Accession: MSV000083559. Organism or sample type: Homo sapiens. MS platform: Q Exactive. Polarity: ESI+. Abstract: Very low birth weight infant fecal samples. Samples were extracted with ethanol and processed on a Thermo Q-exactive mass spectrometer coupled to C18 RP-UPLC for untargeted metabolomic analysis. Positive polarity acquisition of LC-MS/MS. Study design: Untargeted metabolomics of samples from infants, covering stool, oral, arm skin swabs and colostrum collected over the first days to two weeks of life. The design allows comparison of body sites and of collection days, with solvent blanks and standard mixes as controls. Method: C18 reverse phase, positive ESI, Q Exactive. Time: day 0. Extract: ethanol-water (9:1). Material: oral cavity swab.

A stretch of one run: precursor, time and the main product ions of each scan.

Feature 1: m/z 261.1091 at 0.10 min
mass = { 261.1078,237.9086,84.9601,57.0705,90.9767 };
int = { 100,60,23,21,12 };

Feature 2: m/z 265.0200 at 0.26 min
mass = { 80.9481,82.9451,170.9966,98.9754,189.0070,144.9808,248.1129,158.9966,104.1070,162.9915,116.9858,128.9859,207.9725,90.9767,110.9753,85.0286,177.0071,265.0227 };
int = { 100,33,12,12,10,10,9,8,8,7,5,5,5,4,4,4,4,3 };

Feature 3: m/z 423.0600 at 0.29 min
mass = { 365.1056,80.9480,203.0525,366.1090,185.0421,267.0453 };
int = { 100,68,22,16,12,3 };

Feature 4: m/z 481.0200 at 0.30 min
mass = { 365.1057,140.0682,366.1091,203.0526,185.0421,80.9480,324.9904 };
int = { 100,42,15,14,6,2,2 };

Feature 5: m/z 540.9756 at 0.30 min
mass = { 365.1057,80.9480,366.1090,203.0527,82.9451,185.0421,198.8623,362.0981,367.1119,384.9483,423.0642,204.0558 };
int = { 100,32,24,21,12,10,6,4,4,3,3,2 };

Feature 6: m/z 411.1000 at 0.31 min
mass = { 245.0505,291.0558,246.0522,185.0295,143.0190,227.0401,231.0347,305.0714,155.0189,173.0295,161.0295,275.0609,249.0456,167.0191,189.0246,263.0611,292.0573,147.0137 };
int = { 100,25,23,22,18,16,13,13,12,10,10,9,9,9,9,8,7,7 };

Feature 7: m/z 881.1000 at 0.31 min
mass = { 365.1058,203.0526,80.9482,366.1092,185.0421,423.0628,196.8657 };
int = { 100,18,12,11,5,2,2 };

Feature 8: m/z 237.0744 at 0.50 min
mass = { 173.0123,191.0228,237.0711,155.0015,197.0784,56.9653,196.0282,147.0331,168.9970,99.0439,87.0441,174.0156,105.0335,129.0221,192.0259,97.0650,113.0598,95.0490 };
int = { 100,79,11,11,9,8,7,7,6,6,6,5,4,4,4,4,3,3 };

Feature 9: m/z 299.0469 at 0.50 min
mass = { 161.0188,173.0123,166.0726,191.0228,162.0221,89.0599,239.1012,299.0465,152.0574,201.0102,133.0859 };
int = { 100,11,11,9,5,4,3,3,2,2,2 };

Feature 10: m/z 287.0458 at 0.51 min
mass = { 189.0071,207.0177,173.0123,191.0226,99.0441,170.9965,287.0453,143.9869,56.9652,269.0336,155.0020,190.0104,124.0393,199.0416,225.0217,70.0655,112.0395,161.9977 };
int = { 100,43,42,29,25,21,17,13,7,6,6,6,5,5,5,4,4,4 };

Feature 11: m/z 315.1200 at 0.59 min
mass = { 149.0599,105.0336,150.0632 };
int = { 100,16,10 };

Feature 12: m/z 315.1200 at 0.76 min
mass = { 149.0598,105.0336,150.0632 };
int = { 100,17,10 };
